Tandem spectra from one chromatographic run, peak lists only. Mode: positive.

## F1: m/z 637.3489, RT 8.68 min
637.349; 100.0
495.439; 10.4
489.263; 9.1
496.445; 8.3
209.077; 6.3
185.110; 5.0
166.094; 4.9
228.021; 4.3
127.117; 4.2
151.093; 4.2

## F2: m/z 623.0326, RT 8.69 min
540.005; 100.0
623.031; 81.9
477.988; 37.1
558.014; 32.5
475.992; 24.3
393.970; 21.3
455.986; 19.8
413.975; 16.1
415.971; 14.0
331.953; 12.2

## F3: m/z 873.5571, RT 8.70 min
873.560; 100.0
631.331; 8.7
632.338; 7.3
285.243; 4.4
645.364; 3.5
299.255; 3.4
646.344; 2.3
617.313; 2.2
286.245; 2.0
618.332; 1.9

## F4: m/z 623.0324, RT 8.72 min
540.004; 100.0
623.032; 86.8
477.989; 38.5
558.015; 32.7
393.969; 26.9
475.993; 22.0
455.987; 20.0
413.976; 14.8
541.004; 13.1
415.972; 12.9

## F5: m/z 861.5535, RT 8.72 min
415.174; 100.0
471.238; 84.5
527.298; 67.8
416.174; 29.6
528.305; 26.8
472.241; 24.8
563.225; 19.0
163.113; 17.0
619.289; 14.0
581.237; 12.6

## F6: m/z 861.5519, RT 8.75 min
259.169; 100.0
415.172; 64.6
471.237; 59.7
527.302; 49.2
260.169; 28.3
416.173; 23.0
563.227; 20.9
203.105; 18.6
472.240; 17.2
124.090; 16.3

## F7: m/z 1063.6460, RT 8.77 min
1063.643; 100.0
538.492; 9.4
807.392; 5.6
145.054; 4.5
313.279; 3.6
279.200; 3.5
256.070; 3.5
190.905; 3.4
314.270; 3.3
439.206; 3.3

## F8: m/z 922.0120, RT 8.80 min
922.010; 100.0
471.234; 16.5
415.172; 15.1
527.309; 10.9
472.252; 7.7
528.302; 6.5
584.385; 6.4
219.171; 5.8
675.340; 5.6
149.096; 5.2

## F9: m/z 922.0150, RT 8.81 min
922.013; 100.0
261.148; 10.1
527.288; 9.1
581.232; 8.6
323.161; 7.1
223.078; 6.6
267.117; 6.6
178.904; 6.3
255.148; 5.9
378.213; 5.8

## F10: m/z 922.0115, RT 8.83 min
922.017; 100.0
299.257; 55.4
313.269; 12.7
472.255; 10.1
284.803; 8.7
300.261; 7.5
523.462; 7.0
524.470; 5.7
271.221; 5.5
95.084; 5.4

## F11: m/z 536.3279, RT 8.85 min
309.104; 100.0
365.166; 77.2
253.042; 76.8
366.168; 23.1
310.107; 19.8
421.228; 12.4
254.043; 10.5
282.279; 10.3
327.112; 9.0
271.056; 7.7

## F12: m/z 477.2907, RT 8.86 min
253.041; 100.0
309.106; 41.9
365.165; 23.1
254.045; 14.7
147.120; 11.8
271.050; 10.3
366.170; 6.5
310.106; 4.2
147.097; 3.7
177.013; 2.6

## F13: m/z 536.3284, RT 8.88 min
309.103; 100.0
253.041; 99.5
365.165; 87.7
282.278; 25.6
310.107; 19.9
366.169; 15.0
254.045; 13.7
327.113; 9.8
271.052; 8.0
147.118; 7.6

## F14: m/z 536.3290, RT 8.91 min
309.107; 100.0
253.040; 95.7
365.165; 70.8
282.277; 55.9
310.104; 19.1
421.218; 18.8
366.170; 12.8
254.048; 11.4
147.120; 11.3
283.281; 10.2

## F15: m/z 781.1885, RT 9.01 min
781.187; 100.0
356.069; 27.1
355.071; 26.0
357.071; 23.9
223.064; 21.5
299.060; 21.0
361.025; 20.2
359.027; 18.0
372.100; 16.9
358.067; 14.4

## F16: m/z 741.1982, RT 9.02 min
299.060; 100.0
167.057; 50.2
359.027; 48.9
239.095; 33.3
300.062; 24.9
225.043; 22.9
281.050; 16.7
360.026; 16.0
415.037; 16.0
195.003; 15.4

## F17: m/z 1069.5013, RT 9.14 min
901.591; 100.0
902.588; 47.6
903.602; 18.8
191.089; 7.5
901.465; 5.0
645.344; 4.9
646.352; 4.3
97.037; 3.5
309.171; 2.8
245.222; 2.5

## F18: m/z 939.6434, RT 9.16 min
313.273; 100.0
299.258; 97.7
537.486; 50.8
538.491; 28.3
285.241; 25.5
300.258; 23.6
327.291; 14.1
314.278; 13.1
328.287; 8.2
301.267; 5.3

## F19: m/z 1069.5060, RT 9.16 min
901.584; 100.0
902.595; 49.7
903.589; 20.3
645.349; 14.6
901.480; 6.0
904.613; 5.6
299.251; 5.3
901.411; 5.3
646.353; 4.6
194.948; 4.1

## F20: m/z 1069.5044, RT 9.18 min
901.598; 100.0
902.599; 39.6
903.597; 21.2
631.329; 7.9
137.056; 7.7
645.353; 7.7
901.450; 7.6
904.615; 7.4
659.353; 6.8
304.978; 6.3

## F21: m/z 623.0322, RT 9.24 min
540.004; 100.0
623.031; 85.9
477.988; 49.6
558.016; 38.8
393.970; 31.1
475.989; 25.5
455.984; 24.0
413.975; 19.3
415.971; 18.2
331.952; 15.1

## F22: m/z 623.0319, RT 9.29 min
540.006; 100.0
623.032; 81.7
477.987; 38.7
558.017; 29.8
393.969; 24.4
475.993; 22.8
455.986; 20.2
413.977; 16.1
331.951; 14.9
541.013; 12.6

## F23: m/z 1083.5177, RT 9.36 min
915.603; 100.0
916.614; 52.0
917.605; 18.7
918.634; 9.5
659.346; 5.4
275.179; 4.9
916.293; 4.4
916.432; 4.4
259.170; 4.2
263.124; 4.2

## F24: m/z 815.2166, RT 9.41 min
355.066; 100.0
299.059; 68.6
239.093; 55.3
167.056; 43.2
359.025; 35.8
285.009; 32.0
225.041; 30.1
415.034; 22.0
149.048; 21.5
300.061; 21.4

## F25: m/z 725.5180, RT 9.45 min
725.520; 100.0
551.501; 40.6
469.273; 29.5
552.509; 19.4
497.300; 15.4
123.120; 10.0
553.484; 9.9
285.241; 9.2
97.109; 8.8
685.448; 8.4

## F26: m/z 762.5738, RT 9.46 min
195.003; 100.0
285.239; 49.7
313.273; 26.9
523.477; 26.7
299.253; 21.0
524.489; 12.5
286.243; 11.5
109.106; 11.2
566.520; 9.2
565.515; 9.1

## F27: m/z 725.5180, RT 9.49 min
725.521; 100.0
469.278; 25.1
551.506; 17.8
483.296; 11.0
313.267; 8.9
497.299; 8.9
552.504; 7.8
297.240; 6.3
286.244; 5.3
127.042; 5.3

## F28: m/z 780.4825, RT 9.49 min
780.480; 100.0
725.518; 11.9
400.204; 8.2
456.264; 7.9
198.979; 6.5
726.522; 5.1
565.524; 4.8
147.122; 4.5
536.259; 4.0
462.182; 4.0

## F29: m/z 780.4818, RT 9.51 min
780.479; 100.0
725.524; 15.8
456.256; 12.8
434.194; 11.9
111.086; 9.9
198.977; 8.5
462.189; 7.6
400.203; 7.5
344.142; 7.5
151.153; 6.5

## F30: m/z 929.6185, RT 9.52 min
929.621; 100.0
645.344; 9.6
195.003; 5.8
299.255; 4.5
659.367; 3.2
342.310; 3.1
646.352; 2.6
566.519; 2.3
673.363; 2.2
311.017; 2.0

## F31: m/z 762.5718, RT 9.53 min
195.004; 100.0
285.235; 19.8
313.267; 17.0
299.255; 11.3
194.973; 10.2
196.004; 9.4
523.472; 8.3
223.131; 8.0
524.464; 7.8
347.099; 6.8

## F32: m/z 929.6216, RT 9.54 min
929.621; 100.0
645.347; 4.4
673.373; 3.6
659.361; 3.0
687.398; 2.2
313.276; 2.2
299.256; 2.0
300.269; 2.0
341.305; 1.9
327.291; 1.8

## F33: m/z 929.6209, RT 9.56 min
929.618; 100.0
195.002; 7.5
645.349; 5.4
237.109; 3.8
673.376; 3.6
381.189; 3.4
341.310; 2.9
347.093; 2.8
646.371; 2.7
646.343; 2.6

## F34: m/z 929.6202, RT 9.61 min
929.619; 100.0
645.345; 10.9
687.390; 4.0
646.346; 3.8
299.256; 2.6
300.262; 1.5
566.519; 1.4
688.409; 1.3
342.306; 1.1
341.306; 1.0

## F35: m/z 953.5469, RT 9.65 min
563.227; 100.0
619.289; 56.8
675.354; 35.7
564.229; 25.7
731.421; 25.4
163.112; 24.3
620.292; 20.9
732.412; 18.9
415.176; 17.7
205.121; 15.1

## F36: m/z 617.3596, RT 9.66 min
219.174; 100.0
615.584; 22.4
338.117; 18.8
614.515; 18.0
163.112; 12.8
297.067; 12.2
259.168; 11.9
336.122; 11.2
540.005; 9.2
319.121; 8.5

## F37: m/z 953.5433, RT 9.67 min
563.231; 100.0
619.291; 79.5
675.353; 51.2
415.171; 38.4
731.421; 27.9
163.111; 27.6
620.297; 27.4
564.230; 26.4
676.356; 25.0
732.421; 18.9

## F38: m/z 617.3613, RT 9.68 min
219.171; 100.0
615.575; 55.5
259.166; 25.4
336.122; 17.7
220.176; 16.4
615.475; 14.7
540.005; 12.9
233.050; 10.6
333.097; 9.5
415.964; 8.5

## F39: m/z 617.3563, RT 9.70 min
259.169; 100.0
615.577; 57.8
260.172; 32.7
219.172; 31.4
220.177; 11.8
521.220; 11.2
336.126; 9.9
209.075; 9.6
281.129; 9.0
203.088; 8.6

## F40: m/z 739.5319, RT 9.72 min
739.530; 100.0
483.291; 21.6
497.306; 14.6
299.258; 8.0
484.293; 5.7
109.106; 5.5
498.314; 5.2
313.268; 4.2
512.316; 3.2
565.510; 3.1

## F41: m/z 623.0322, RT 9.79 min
623.029; 100.0
540.004; 96.5
477.991; 61.2
558.013; 34.1
393.966; 33.7
475.990; 33.0
455.985; 30.5
331.952; 24.9
415.974; 24.3
413.972; 22.1

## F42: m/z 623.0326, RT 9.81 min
540.004; 100.0
623.032; 82.4
477.986; 37.1
455.984; 27.9
558.017; 27.6
393.970; 25.6
475.994; 25.2
415.973; 19.7
413.973; 18.0
351.961; 17.4

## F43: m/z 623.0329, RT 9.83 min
540.005; 100.0
623.033; 73.9
477.989; 39.1
393.967; 31.7
475.991; 31.3
558.014; 26.9
413.976; 20.7
415.973; 19.5
455.988; 18.5
331.951; 14.9

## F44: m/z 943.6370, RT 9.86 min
943.634; 100.0
716.438; 5.5
535.425; 5.4
646.344; 4.9
660.350; 4.3
645.358; 4.1
659.352; 3.7
347.093; 3.6
298.255; 3.6
213.047; 3.3

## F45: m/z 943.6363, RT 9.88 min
943.642; 100.0
631.337; 12.4
659.364; 7.6
285.245; 5.8
193.082; 5.6
580.550; 4.6
767.483; 4.2
272.878; 4.0
579.484; 4.0
313.278; 3.9

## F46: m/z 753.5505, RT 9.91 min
753.552; 100.0
483.296; 22.2
511.318; 8.7
363.169; 6.4
299.252; 5.7
484.300; 4.2
327.284; 3.7
307.109; 3.5
313.278; 3.4
327.242; 3.0

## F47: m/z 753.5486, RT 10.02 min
753.550; 100.0
511.321; 9.6
497.295; 7.0
483.294; 6.7
469.284; 6.6
525.335; 6.4
447.269; 5.7
203.048; 5.4
127.042; 5.2
299.262; 4.8

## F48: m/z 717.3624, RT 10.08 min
549.445; 100.0
550.449; 46.8
195.006; 13.9
299.254; 9.5
190.994; 7.5
551.453; 7.3
715.501; 7.2
381.297; 7.0
245.077; 6.6
288.206; 6.1

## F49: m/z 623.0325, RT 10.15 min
540.006; 100.0
623.030; 62.4
477.986; 35.5
393.965; 27.7
331.953; 24.3
558.015; 23.6
455.989; 20.7
475.991; 19.1
351.959; 18.4
541.008; 13.3

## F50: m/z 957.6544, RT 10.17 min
957.646; 100.0
645.341; 12.2
563.441; 8.0
177.057; 6.7
321.154; 6.7
332.147; 6.6
328.291; 6.2
469.283; 6.2
437.227; 6.0
327.294; 5.9

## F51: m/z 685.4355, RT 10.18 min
685.436; 100.0
549.458; 0.6

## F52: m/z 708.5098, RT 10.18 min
495.262; 100.0
551.328; 91.8
607.390; 73.7
663.455; 48.0
552.331; 36.0
608.394; 29.8
496.267; 25.2
664.463; 18.8
439.204; 18.5
553.335; 8.3

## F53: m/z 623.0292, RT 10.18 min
540.005; 100.0
623.032; 95.4
558.013; 47.9
477.988; 43.4
413.976; 27.5
475.994; 23.4
393.970; 22.7
415.976; 21.1
455.980; 20.6
289.943; 17.6

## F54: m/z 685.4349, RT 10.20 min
685.435; 100.0

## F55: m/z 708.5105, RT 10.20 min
551.326; 100.0
495.264; 93.9
607.389; 74.2
663.453; 42.2
552.331; 35.0
608.394; 28.7
496.267; 28.2
439.201; 18.6
664.457; 18.4
609.397; 7.1

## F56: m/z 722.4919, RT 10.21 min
685.435; 100.0
551.327; 56.4
495.264; 54.1
607.389; 40.3
552.331; 19.2
663.454; 18.8
496.268; 17.0
608.394; 16.5
439.201; 11.6
664.456; 9.7

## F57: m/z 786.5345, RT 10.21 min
124.089; 100.0
551.328; 22.3
125.085; 22.1
495.265; 19.2
607.392; 16.7
663.448; 10.6
123.094; 9.6
552.331; 8.3
496.264; 7.7
608.399; 6.3

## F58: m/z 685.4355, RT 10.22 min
685.436; 100.0

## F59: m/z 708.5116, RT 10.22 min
551.328; 100.0
495.264; 81.5
607.390; 79.2
663.453; 43.4
552.330; 33.0
608.394; 31.2
496.268; 23.9
664.456; 19.3
439.202; 15.7
553.336; 7.4

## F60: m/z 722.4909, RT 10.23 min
685.434; 100.0
551.327; 81.5
495.264; 73.0
607.389; 59.7
552.331; 27.2
663.452; 26.1
608.393; 25.8
496.268; 22.8
439.201; 13.8
664.456; 13.3

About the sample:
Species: Bacillus subtilis
MS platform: maXis
Genotype: morphotype T
Strain: EA-CB0015
Title: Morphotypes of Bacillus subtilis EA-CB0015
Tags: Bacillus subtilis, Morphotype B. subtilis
